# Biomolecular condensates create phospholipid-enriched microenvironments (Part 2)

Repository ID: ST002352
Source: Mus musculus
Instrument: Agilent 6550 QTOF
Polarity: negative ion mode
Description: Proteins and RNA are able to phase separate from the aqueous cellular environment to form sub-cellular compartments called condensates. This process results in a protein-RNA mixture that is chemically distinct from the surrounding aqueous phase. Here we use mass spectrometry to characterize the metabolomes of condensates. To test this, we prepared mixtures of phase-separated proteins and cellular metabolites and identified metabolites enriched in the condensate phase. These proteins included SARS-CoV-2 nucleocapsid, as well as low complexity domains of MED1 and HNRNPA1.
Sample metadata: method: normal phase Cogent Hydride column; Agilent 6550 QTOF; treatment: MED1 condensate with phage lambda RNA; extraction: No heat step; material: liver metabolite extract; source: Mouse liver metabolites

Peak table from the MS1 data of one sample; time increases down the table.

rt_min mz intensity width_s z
3.13 255.001 1.8e4 14 -
3.15 184.995 3.0e4 6 -
3.17 185.011 3.2e4 6 -
3.17 468.996 2.5e4 46 -
3.25 149.046 3.0e4 15 -
3.27 301.006 3.7e4 17 -
3.27 223.026 2.7e4 7 -
3.28 369.007 2.6e4 116 -
3.32 333.037 4.1e4 56 -
3.32 290.008 1.9e4 5 -
3.35 137.036 4.0e4 15 -
3.43 80.965 3.5e4 14 -
3.43 215.068 1.9e4 11 -
3.48 311.902 3.0e4 28 -
3.50 294.890 3.6e4 36 -
3.50 193.036 2.2e4 7 -
3.52 337.078 2.9e4 10 -
3.53 158.106 2.9e4 42 -
3.53 278.019 2.1e4 6 -
3.55 88.004 2.5e4 17 -
3.55 312.901 2.4e4 18 -
3.55 332.175 2.3e4 22 -
3.56 165.016 2.9e4 19 -
3.60 283.264 3.0e4 34 -
3.60 460.115 2.6e4 9 -
3.61 343.082 4.2e4 13 -
3.65 255.233 3.8e4 38 -
3.65 302.996 2.2e4 7 -
3.66 151.013 2.7e4 6 -
3.68 303.035 4.4e4 11 -
3.73 190.036 4.2e4 194 -
3.73 911.379 3.2e4 43 -
3.78 215.066 2.3e4 5 -
3.80 597.305 2.7e4 8 -
3.85 447.137 4.1e4 15 -
3.90 220.989 2.7e4 21 -
4.00 283.104 4.3e4 16 -
4.01 36.965 2.5e4 6 -
4.03 317.002 4.9e4 63 -
4.03 87.009 3.7e4 29 -
4.03 401.076 3.5e4 13 -
4.03 131.035 2.7e4 17 -
4.04 103.004 2.6e4 19 -
4.06 221.012 4.8e4 68 -
4.06 262.973 3.0e4 25 -
4.08 239.078 4.0e4 31 -
4.08 239.023 3.7e4 55 -
4.09 148.992 4.7e4 62 -
4.09 118.981 4.0e4 10 -
4.09 463.188 3.8e4 60 -
4.14 85.029 2.6e4 16 -
4.18 186.114 4.8e4 11 -
4.23 118.991 4.4e4 17 -
4.31 118.991 4.4e4 116 -
4.31 346.001 2.5e4 29 -
4.34 226.996 2.4e4 21 -
4.44 599.320 2.3e4 10 -
4.47 294.984 2.8e4 35 -
4.49 383.100 3.8e4 20 -
4.56 244.988 2.6e4 55 -
4.57 282.085 3.5e4 19 -
4.57 587.343 3.1e4 12 -
4.64 134.895 2.6e4 32 -
4.71 192.991 2.8e4 56 -
4.72 154.949 3.3e4 79 -
4.79 283.264 3.0e4 34 -
4.79 514.284 2.4e4 5 -
4.80 289.277 4.8e4 10 -
4.80 605.156 4.8e4 56 -
4.80 255.233 4.0e4 56 -
4.80 114.934 3.4e4 51 -
4.80 252.997 2.4e4 23 -
4.87 293.892 2.9e4 21 -
4.92 195.906 3.4e4 37 -
4.92 88.004 2.6e4 14 -
4.94 309.040 3.8e4 23 -
4.94 143.083 3.0e4 62 -
5.04 220.989 3.2e4 100 -
5.09 616.105 3.2e4 22 -
5.12 241.011 3.1e4 47 -
5.20 611.081 2.4e4 8 -
5.22 289.286 3.2e4 5 -
5.24 111.947 2.8e4 5 -
5.25 289.060 4.4e4 11 -
5.35 195.993 2.9e4 23 -
5.37 132.924 4.9e4 278 -
5.40 158.106 4.7e4 74 -
5.40 187.073 4.6e4 163 -
5.40 123.545 3.2e4 49 -
5.40 255.233 2.5e4 9 -
5.43 333.038 3.7e4 119 -
5.53 138.986 3.4e4 53 -
5.53 194.997 3.0e4 12 -
5.58 573.127 3.3e4 11 -
5.73 194.992 2.8e4 19 -
5.80 168.991 2.5e4 10 -
6.11 306.041 3.7e4 30 -
6.14 168.988 3.0e4 9 -
6.41 458.120 3.2e4 5 -
6.46 191.020 3.4e4 96 -
6.51 742.539 4.4e4 5 -
6.51 1034.630 3.4e4 4 -
6.53 445.076 4.7e4 7 -
6.54 714.508 4.0e4 4 -
6.54 1008.613 3.8e4 4 -
6.59 688.492 4.4e4 5 -
6.66 1041.171 4.0e4 7 -
6.66 499.050 3.1e4 5 -
6.82 162.983 2.7e4 6 -
6.84 445.076 2.5e4 4 -
6.96 333.039 2.5e4 6 -
7.05 195.051 3.1e4 7 -
7.17 203.104 2.5e4 7 -
7.34 224.024 4.2e4 9 -
7.42 100.934 2.5e4 18 -
7.63 389.051 2.9e4 22 -
7.70 172.958 2.9e4 14 -
7.77 324.094 3.0e4 6 -
7.80 203.104 2.6e4 13 -
7.98 191.019 2.8e4 13 -
8.05 452.278 3.1e4 4 -
8.20 606.158 2.5e4 13 -
8.31 282.021 2.6e4 9 -
8.33 145.540 3.2e4 33 -
8.35 393.011 3.7e4 59 -
8.36 389.015 3.1e4 51 -
8.39 607.133 2.4e4 25 -
8.41 650.057 2.6e4 6 -
8.43 162.983 3.6e4 132 -
8.48 370.062 3.2e4 51 -
8.53 130.052 2.7e4 4 -
8.54 190.036 4.8e4 6 -
8.54 127.077 2.9e4 4 -
8.54 168.991 2.5e4 84 -
8.58 148.044 2.8e4 4 -
8.59 1034.992 3.5e4 23 -
8.59 89.024 2.8e4 6 -
8.59 784.149 2.4e4 7 -
8.61 268.050 3.4e4 4 -
8.61 314.973 3.1e4 5 -
8.61 235.993 2.9e4 6 -
8.61 71.014 1.9e4 4 -
8.64 225.008 4.4e4 5 -
8.66 560.078 2.5e4 8 -
8.66 170.992 2.3e4 71 -
8.68 325.034 4.3e4 6 -
8.69 251.004 3.2e4 4 -
8.69 60.993 2.2e4 4 -
8.72 244.988 2.2e4 78 -
8.74 188.982 4.0e4 138 -
8.74 640.140 3.9e4 5 -
8.74 138.985 3.0e4 105 -
8.74 220.989 2.3e4 78 -
8.76 341.003 2.0e4 7 -
8.76 372.014 1.9e4 4 -
8.79 99.009 3.5e4 10 -
8.81 417.073 4.3e4 135 -
8.81 560.827 3.6e4 10 2
8.82 890.591 3.9e4 7 -
8.82 561.834 3.6e4 8 -
8.82 892.605 3.0e4 6 -
8.84 250.094 3.4e4 5 -
8.84 289.961 2.5e4 6 -
8.84 250.002 2.1e4 4 -
8.86 146.046 3.6e4 14 -
8.86 249.977 2.2e4 25 -
8.89 144.994 4.4e4 138 -
8.91 174.949 2.9e4 21 -
8.91 194.990 2.4e4 68 -
8.92 293.177 2.1e4 12 -
8.96 534.812 4.1e4 9 2
8.96 276.047 3.6e4 13 -
8.97 61.988 2.8e4 63 -
8.97 117.928 2.1e4 49 -
8.99 129.019 2.8e4 6 -
9.01 68.996 4.2e4 137 -
9.06 480.129 2.9e4 8 -
9.06 242.987 2.8e4 109 -
9.06 522.815 2.3e4 8 2
9.06 252.015 1.5e4 4 -
9.07 378.098 2.8e4 5 -
9.07 249.978 2.1e4 40 -
9.07 236.078 2.1e4 4 -
9.07 119.035 1.3e4 38 -
9.09 174.089 4.9e4 16 -
9.09 814.560 3.6e4 9 1
9.11 354.046 3.4e4 12 -
9.11 244.058 2.0e4 11 -
9.11 657.310 1.9e4 7 -
9.11 300.023 1.4e4 14 -
9.12 323.032 2.0e4 12 -
9.12 294.984 1.4e4 13 -
9.14 287.984 4.2e4 6 -
9.14 128.035 4.0e4 7 -
9.14 854.522 3.3e4 10 1
9.14 170.046 3.0e4 6 -
9.14 144.067 2.9e4 6 -
9.14 610.803 1.5e4 9 -
9.15 326.993 1.6e4 40 -
9.15 159.067 1.3e4 13 -
9.17 420.003 4.6e4 15 1
9.17 790.559 1.8e4 6 -
9.17 180.991 1.3e4 31 -
9.19 613.139 2.0e4 10 -
9.19 190.998 1.1e4 19 -
9.21 1034.992 3.5e4 57 -
9.21 605.146 2.3e4 10 -
9.21 130.993 2.3e4 68 -
9.21 792.574 1.6e4 7 -
9.21 294.987 1.4e4 31 -
9.21 980.020 9.7e3 20 -
9.22 270.066 3.3e4 7 -
9.22 161.045 1.6e4 5 -
9.22 302.996 1.5e4 20 -
9.22 158.939 1.2e4 26 -
9.22 156.030 1.1e4 4 -
9.24 94.995 3.4e4 103 -
9.24 320.997 1.6e4 13 -
9.24 178.072 1.3e4 6 -
9.24 331.028 1.0e4 10 -
9.24 301.024 9.5e3 6 -
9.26 88.040 3.5e4 11 -
9.26 428.042 2.8e4 8 -
9.26 202.072 2.1e4 6 -
9.26 408.053 2.0e4 6 -
9.26 418.076 1.2e4 30 -
9.26 408.998 1.1e4 29 -
9.26 596.021 9.9e3 8 -
9.26 427.004 9.3e3 5 -
9.27 319.009 3.5e4 9 -
9.27 255.233 3.2e4 88 -
9.27 226.997 1.7e4 41 -
9.27 39.004 1.7e4 39 -
9.27 306.001 1.4e4 12 -
9.27 259.003 1.3e4 30 -
9.27 165.020 1.2e4 26 -
9.27 202.998 1.2e4 31 -
9.27 503.007 8.6e3 10 -
9.27 325.185 8.1e3 7 -
9.29 258.039 4.8e4 8 -
9.29 290.036 3.6e4 6 -
9.29 668.191 2.3e4 6 -
9.29 252.998 2.2e4 66 -
9.29 212.059 1.6e4 5 -
9.29 101.934 9.1e3 13 -
9.29 458.998 8.7e3 12 -
9.29 182.989 8.7e3 6 -
9.30 229.046 2.9e4 8 -
9.30 431.010 1.2e4 25 -
9.30 185.057 1.2e4 20 -
9.30 372.867 1.0e4 9 -
9.30 191.038 9.3e3 11 -
9.32 369.007 1.2e4 10 -
9.32 403.003 9.8e3 11 -
9.32 307.002 9.4e3 7 -
9.32 248.084 9.3e3 5 -
9.34 176.998 1.8e4 29 -
9.34 564.919 1.4e4 6 -
9.34 238.983 1.4e4 21 -
9.34 371.869 1.2e4 11 -
9.34 430.836 1.1e4 10 -
9.34 374.991 1.0e4 4 -
9.34 392.952 1.0e4 4 -
9.34 204.994 8.5e3 11 -
9.34 280.990 8.2e3 6 -
9.35 351.104 3.0e4 9 -
9.35 175.995 1.6e4 14 -
9.35 113.926 1.3e4 20 -
9.35 435.083 1.2e4 29 -
9.35 337.051 1.1e4 10 -
9.35 44.997 9.4e3 20 -
9.37 376.991 1.3e4 20 -
9.37 210.005 1.0e4 9 -
9.37 649.064 9.6e3 9 -
9.37 227.202 8.4e3 8 -
9.39 467.027 4.1e4 28 -
9.39 645.084 1.9e4 13 -
9.39 266.931 1.5e4 29 -
9.39 393.013 1.4e4 28 -
9.39 647.074 1.2e4 7 -
9.39 469.012 1.2e4 21 -
9.39 230.993 1.1e4 12 -
9.39 318.005 1.0e4 8 -
9.39 441.004 9.9e3 18 -
9.40 308.099 3.6e4 19 -
9.40 156.004 2.0e4 48 -
9.40 703.010 1.4e4 8 -
9.40 705.008 1.0e4 6 -
9.42 449.017 3.1e4 31 -
9.42 330.895 2.0e4 26 -
9.42 566.089 1.9e4 7 -
9.44 191.021 1.9e4 6 -
9.44 272.884 1.2e4 25 -
9.44 451.015 8.9e3 8 -
9.44 636.040 8.7e3 9 -
9.45 254.913 3.1e4 30 -
9.45 699.009 2.8e4 11 1
9.45 253.915 2.7e4 29 -
9.45 156.928 2.3e4 32 -
9.45 97.960 2.2e4 32 -
9.45 610.075 1.9e4 12 -
9.45 716.999 1.4e4 12 -
9.45 424.987 1.3e4 9 -
9.45 604.066 1.3e4 23 -
9.45 1045.022 1.3e4 6 -
9.45 99.009 1.2e4 21 -
9.45 643.088 1.1e4 7 -
9.45 1043.027 1.0e4 7 -
9.47 734.969 1.3e4 8 -
9.47 259.130 1.2e4 4 -
9.47 718.998 1.2e4 8 -
9.49 195.906 3.1e4 71 -
9.49 196.904 1.5e4 29 -
9.49 192.991 1.4e4 33 -
9.49 192.912 1.1e4 27 -
9.49 447.024 1.0e4 7 -
9.49 296.923 9.5e3 16 -
9.50 304.061 2.2e4 8 -
9.50 352.054 1.9e4 26 -
9.50 270.988 1.6e4 33 -
9.52 368.991 4.0e4 18 -
9.52 606.071 2.3e4 28 -
9.52 632.086 1.9e4 20 -
9.52 363.002 1.1e4 6 -
9.52 520.980 1.1e4 8 -
9.54 94.981 3.3e4 96 -
9.54 173.959 3.1e4 33 -
9.54 607.132 1.9e4 24 -
9.54 234.994 1.5e4 32 -
9.54 275.052 1.4e4 14 -
9.54 572.078 1.2e4 17 -
9.54 661.066 1.2e4 13 -
9.54 302.008 1.1e4 10 -
9.54 562.919 1.1e4 6 -
9.54 374.899 1.1e4 17 -
9.54 320.989 1.0e4 5 -
9.55 544.948 2.1e4 13 -
9.55 370.985 2.0e4 16 -
9.55 395.088 1.3e4 4 -
9.57 542.951 4.4e4 13 -
9.57 235.046 2.8e4 8 -
9.57 330.094 1.8e4 5 -
9.59 186.975 4.4e4 72 -
9.59 169.018 4.0e4 119 -
9.59 306.962 2.5e4 33 -
9.59 306.908 2.0e4 15 -
9.59 331.072 1.8e4 5 -
9.59 572.073 1.2e4 26 -
9.59 136.992 1.1e4 28 -
9.60 154.949 4.5e4 72 -
9.60 313.065 3.8e4 11 -
9.60 333.038 3.2e4 31 -
9.60 247.941 3.1e4 36 -
9.60 430.836 2.6e4 9 -
9.60 176.057 2.1e4 30 -
9.60 156.999 2.0e4 42 -
9.60 338.008 1.9e4 24 -
9.60 474.842 1.8e4 4 -
9.60 260.957 1.8e4 38 -
9.60 335.902 1.7e4 7 -
9.60 235.923 1.5e4 28 -
9.60 396.866 1.3e4 5 -
9.60 349.920 1.3e4 8 -
9.60 367.006 1.2e4 28 -
9.60 330.036 1.1e4 7 -
9.62 350.915 3.7e4 12 -
9.62 283.264 3.3e4 97 -
9.62 243.089 2.7e4 6 -
9.62 352.858 2.2e4 11 -
9.62 258.922 1.9e4 14 -
9.62 252.015 1.8e4 32 -
9.62 373.009 1.6e4 31 -
9.62 289.264 1.5e4 9 -
9.62 324.918 1.4e4 28 -
9.62 412.825 1.3e4 5 -
9.62 473.023 1.2e4 26 -
9.62 413.020 1.2e4 18 -
9.63 157.062 3.2e4 10 -
9.63 202.946 1.5e4 27 -
9.63 447.032 1.4e4 9 -
9.63 208.934 1.3e4 7 -
9.65 293.177 2.2e4 32 -
9.65 218.990 1.2e4 31 -
9.72 365.065 4.7e4 12 -
9.72 274.077 2.5e4 13 -
9.72 407.022 2.1e4 4 -
9.72 348.088 2.1e4 5 -
9.78 152.535 4.7e4 9 -
9.78 366.044 3.8e4 8 -
9.78 205.036 2.9e4 7 -
9.78 288.066 2.6e4 7 -
9.80 651.114 4.6e4 10 -
9.80 171.074 1.7e4 5 -
9.82 635.142 3.8e4 10 -
9.82 170.992 2.0e4 7 -
9.83 328.058 2.6e4 8 -
9.83 194.990 1.8e4 7 -
9.83 156.999 1.7e4 4 -
9.83 264.074 1.7e4 5 -
9.85 247.941 2.0e4 5 -
